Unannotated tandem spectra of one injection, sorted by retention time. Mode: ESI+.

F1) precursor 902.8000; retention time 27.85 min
large: 601.5530 602.5566 603.5629 604.5790 605.5639 885.8084 | small: 573.5500 575.5156 576.5126 577.5382 578.5557 579.5571 599.5457 600.5431 606.6716 607.5907 627.5934 628.5850 629.5773 866.7604 867.7996 884.8505

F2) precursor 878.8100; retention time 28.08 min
large: 577.6100 578.5681 579.5236 603.6089 604.5969 605.5789 861.8204 | small: 580.4543 843.8504 861.0880

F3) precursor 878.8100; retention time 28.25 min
large: 577.5811 578.5866 579.5688 604.5828 605.5732 861.9515 | small: 575.5709 576.6069 580.5781 581.5831 603.5956 606.6746 607.5706 843.8362 861.1052

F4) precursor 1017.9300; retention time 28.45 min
large: 369.3264 647.6007 649.6093 | small: 233.2548 243.2558 247.3000 257.2274 259.1925 287.2260 313.3505 367.3588 409.3760 493.5395 565.5664 633.6494 635.6086 648.9986 661.6286 687.7330 715.7346 729.6672 735.6878 737.7063 741.7248

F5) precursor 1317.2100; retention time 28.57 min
large: 664.3870 683.7013 967.0825 1219.1140 1255.8969 1266.8267 1281.0350 1299.1013 1299.9851 1300.8353 | small: 408.2382 1257.3420 1258.0115

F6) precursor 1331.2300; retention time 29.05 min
large: 673.6449 679.9956 680.7097 915.8922 1195.1581 1272.2369 | small: 305.1709 1048.0331 1161.5847 1164.4565 1246.5619 1268.1454 1270.2974 1279.8909 1290.2368 1295.3077 1313.7871

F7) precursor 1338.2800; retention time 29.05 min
large: 674.5815 680.6967 937.2181 1080.9344 1238.2686 1251.5024 1280.5161 1302.6514 1308.1981 1310.0559 | small: 1183.9254 1188.2754 1262.6029 1278.2905 1294.0471 1309.3920

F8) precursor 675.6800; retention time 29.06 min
large: 305.2758 306.2889 307.2753 | small: 369.3843 370.4476 371.3988 657.6901

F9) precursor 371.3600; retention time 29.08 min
large: 135.0626 136.0742 147.0641 148.0790 149.0978 150.0810 161.1216 162.1117 163.1206 175.1379 176.1254 189.1305 190.1206 202.1465 203.1241 204.1476 205.1674 215.1661 216.1259 220.1553 230.1267 234.1966 235.1859 243.1766 244.1874 245.1771 248.2860 257.2103 258.2006 259.1945 260.2202 261.1848 274.2482 275.2321 288.2163 289.2611

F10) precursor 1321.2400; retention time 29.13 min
large: 1247.7855 1303.0872 1321.2327 | small: 500.1442 721.7440 1040.0278 1150.1173 1197.1515 1263.1075 1267.4253 1268.1498 1285.2130

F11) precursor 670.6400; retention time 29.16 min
large: 303.2522 369.4173 370.3789 371.3205 | small: 161.0832 255.1246 288.3008 297.1683 301.6863 305.0619 314.3414 356.4026 365.1511 387.2298 388.3756 397.3181 490.7532 509.4564 534.4151 541.3373 551.5652 555.5523 589.0607 594.4301 597.5238 609.5017 612.1909 652.3240 653.4877

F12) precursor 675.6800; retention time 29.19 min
large: 305.2017 306.2173 307.2188 | small: 369.3912 370.3708 371.4048

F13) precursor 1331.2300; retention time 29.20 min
large: 401.2669 673.5030 680.4832 708.6742 825.3209 927.1198 1116.9038 1185.1364 1204.3456 1213.3191 1242.9722 1262.8881 1271.1624 1271.9604 1272.8936 1286.0626 1287.5502 1288.2212 1294.9545 1296.0880 1312.1482 1315.0591 | small: 305.3582 370.2732 590.5963 770.0626 1155.4899 1189.0813 1276.9122 1279.4766

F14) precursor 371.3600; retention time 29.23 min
large: 135.0702 136.0300 137.0993 147.0696 148.1848 149.1755 150.1377 161.1341 162.1012 163.1195 175.1632 176.1816 189.1131 190.1365 204.1599 205.1540 206.1693 216.1341 217.1516 219.2727 230.1951 234.2906 235.1944 243.2739 244.1816 245.1781 258.1956 259.2495 260.2056 261.2824 273.3171 274.3111 275.2324 287.3065 288.2619 289.2583

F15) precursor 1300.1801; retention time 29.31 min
large: 1300.1823 | small: 372.1913 609.5760 674.6490 675.7216 869.7769 885.0342 887.9501 905.0285 912.0550 938.2169 952.3884 961.3231 982.9848 997.3979 1060.4229 1070.5531 1128.0338 1150.7234 1160.0453 1171.9950 1195.6473 1210.5791 1218.4751 1226.3002 1238.4608 1241.2739 1242.2078 1243.4896 1252.6042 1253.4222 1265.4270 1269.0021 1281.0514 1282.3107 1283.8145

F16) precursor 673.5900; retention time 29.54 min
large: 303.2294 304.2324 305.2449 673.5836 | small: 95.0849 109.1010 111.1167 121.1019 123.1167 135.1170 147.1167 149.1322 151.1482 161.1326 175.1484 207.2113 208.2020 215.1799 233.2276 243.2102 247.2419 257.2269 369.3512 370.3532 371.3613 671.6523

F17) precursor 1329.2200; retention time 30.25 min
large: 885.9634 909.4180 926.7911 1002.3660 1014.5513 1032.1588 1107.1982 1160.2009 1175.4261 1184.8113 1188.4753 1233.5383 1244.8673 1248.2061 1269.5117 1270.4747 1271.4111 1272.1367 1285.2687 1293.6685 1301.3827 1311.1622 1312.0845 | small: 538.9099 786.7693 810.8694 956.9069 963.9160 1179.1301 1198.1665 1209.1389 1226.9691 1243.8467 1247.5979 1273.4725 1275.8092

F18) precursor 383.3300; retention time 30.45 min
large: 301.1799 365.2770 | small: 93.0121 95.1020 97.1298 137.0707 147.0623 157.1625 163.0834 177.1629 211.1600 213.1113 215.0786 219.1707 229.1422 247.0798 251.1462 253.1756 259.2540 267.2034 271.3020 281.0672 285.2189 295.0654 296.2141 299.2158 302.0930 309.2809 323.1544 325.1561 327.0939 347.2037 351.2398 355.3549 366.2767 375.1365

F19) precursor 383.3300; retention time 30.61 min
large: 301.2140 365.3365 | small: 105.0445 107.1311 143.1022 157.1487 159.1702 161.1347 165.1552 173.1737 175.2143 213.2268 219.2454 225.2546 233.0465 239.1740 243.2125 251.1294 257.2635 267.1968 271.2389 273.2971 277.1328 285.2401 295.2538 296.3290 299.1682 302.1774 315.2422 323.2301 324.3264 325.2666 327.0116 341.3098 355.4166 366.2625

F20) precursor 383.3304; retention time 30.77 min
large: 301.1396 326.9379 365.2575 | small: 95.1269 120.9806 135.1412 157.1517 163.1525 175.1632 189.1100 193.1837 197.1471 207.0974 213.1246 223.0484 228.2032 233.0187 239.2217 241.1126 247.1845 253.1475 257.2202 267.1277 271.1623 285.2578 295.2071 309.2235 321.1321 323.2163 324.1264 325.3103 337.2441 341.2745 347.1862 355.2891 366.2704

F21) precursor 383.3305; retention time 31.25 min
large: 301.1479 327.0443 365.2686 | small: 121.1463 135.1380 147.1495 149.1609 157.0507 163.1028 175.0533 188.9486 191.2067 197.2253 199.1895 215.1519 219.1263 225.0782 247.2940 251.1470 253.2631 255.1586 257.2767 267.1956 270.9722 285.0863 295.1625 298.0338 301.7600 309.2087 323.0863 324.0706 325.1728 341.2087 347.2473 355.2718 366.2957

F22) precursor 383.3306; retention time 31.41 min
large: 301.1633 365.2910 | small: 104.9927 107.1423 120.9819 137.0149 145.1271 147.1941 157.1277 161.1750 163.1924 175.2199 191.1674 197.0250 219.1820 223.2494 233.1511 243.1524 253.2826 267.2326 271.1785 295.1545 297.7753 299.0835 301.9728 303.3308 309.2723 323.2041 324.1728 325.2406 326.1432 327.1786 328.1579 339.1731 347.2213 366.3263

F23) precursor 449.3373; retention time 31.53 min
large: 284.8897 299.0195 333.0550 362.9500 364.0330 365.0033 366.9174 380.8971 389.1601 391.1274 431.2840 432.2992 449.3336 | small: 153.1388 178.9536 191.1693 222.2308 241.0663 304.3772 313.1354 332.1931 343.1207 346.6512 361.2706 375.1989 376.2581 382.0283 385.0753 387.3145 390.2014 392.0591 403.4088 404.7240 406.9182 411.2844 413.3046

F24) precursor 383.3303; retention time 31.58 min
large: 301.1906 323.2066 325.1138 365.2389 383.3317 | small: 149.1385 157.1090 159.1420 163.1375 165.2018 175.2104 183.1933 191.1892 201.1529 205.2410 209.0488 211.1280 213.2040 225.1954 232.9791 247.2395 251.2300 253.2981 257.2071 271.2875 295.2177 298.1964 298.9263 309.1661 315.2751 319.1487 327.2014 339.1261 340.0940 347.2535 366.2833

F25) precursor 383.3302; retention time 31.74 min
large: 301.1891 323.1112 327.0730 365.3019 | small: 109.0577 145.1638 147.1463 149.1369 157.1787 163.1864 165.1361 175.0791 179.1010 189.1905 191.1394 199.1737 213.2031 219.1847 225.2509 239.1795 241.2177 247.2805 251.1271 253.2086 259.2462 271.1335 287.0554 295.1851 299.2647 315.0909 324.1304 325.0624 341.3352 346.7808 347.4172 366.2413

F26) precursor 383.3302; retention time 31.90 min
large: 301.1163 327.0767 365.2605 | small: 95.1289 109.1428 123.1549 135.1738 157.0600 159.0917 161.0677 163.1694 213.2147 215.1015 225.2196 239.1277 243.1629 247.2242 253.2592 255.1407 257.2018 269.2199 271.1860 281.1926 285.1811 295.1468 296.1335 297.1372 298.1806 299.0040 309.2046 323.1067 324.3408 325.1439 337.3545 340.9568 366.2935

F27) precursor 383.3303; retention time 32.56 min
large: 301.2012 365.3288 | small: 107.0931 137.0549 149.1240 157.0891 163.0871 175.2193 177.1445 179.0612 209.1451 213.2083 217.2447 225.2173 229.1826 243.2188 245.2948 247.2273 251.2079 253.2617 257.2381 289.2614 295.2223 296.1782 298.2431 299.2101 309.0847 315.1087 323.1604 324.3612 325.2098 327.2069 339.2859 347.4248 355.2706 374.7921

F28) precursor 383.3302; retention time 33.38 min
large: 301.2109 323.2403 327.1182 365.3213 | small: 95.1339 105.0861 137.1566 143.1160 147.1797 149.1953 157.1427 177.2184 179.1258 191.1789 229.2217 233.1176 239.1533 241.2113 247.2581 253.2851 269.2581 271.2614 283.0870 285.2519 295.2231 298.0205 299.3071 302.0636 309.2876 325.0793 337.1296 338.1296 339.2667 341.1350 351.2596 366.3066

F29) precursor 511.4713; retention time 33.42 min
large: 209.0307 281.3215 311.2323 329.2975 335.3208 355.3252 371.0886 383.1445 394.2932 413.2260 425.2745 426.3095 427.1059 429.1173 439.0427 442.9131 451.2287 452.3369 453.2460 469.4737 493.2440 494.4936 503.1888 | small: 179.1642 229.1222 338.3242 339.2084 352.1583 369.0768 374.8673 385.4046 428.4925 430.3331 454.3103 465.4183 476.3691

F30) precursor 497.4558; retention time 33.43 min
large: 241.0891 297.2714 311.2993 325.2303 341.2411 354.3727 357.1588 360.9884 379.2439 401.2786 409.3769 412.3067 413.3039 415.1489 416.2736 421.1871 435.9125 437.2195 438.0554 439.2771 441.2780 479.3892 480.3102 | small: 134.0141 253.2175 333.1078 339.1368 349.2064 371.3468 383.1301 399.2639 411.3489 440.1552 453.1813 454.2394 467.9583

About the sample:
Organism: Homo sapiens
Mass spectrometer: LTQ Velos ETD
Study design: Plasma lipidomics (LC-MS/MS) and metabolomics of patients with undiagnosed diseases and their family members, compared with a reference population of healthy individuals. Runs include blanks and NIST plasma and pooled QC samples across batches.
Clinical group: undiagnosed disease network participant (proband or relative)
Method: LC-MS/MS lipidomics, positive mode
Material: blood plasma
Dataset: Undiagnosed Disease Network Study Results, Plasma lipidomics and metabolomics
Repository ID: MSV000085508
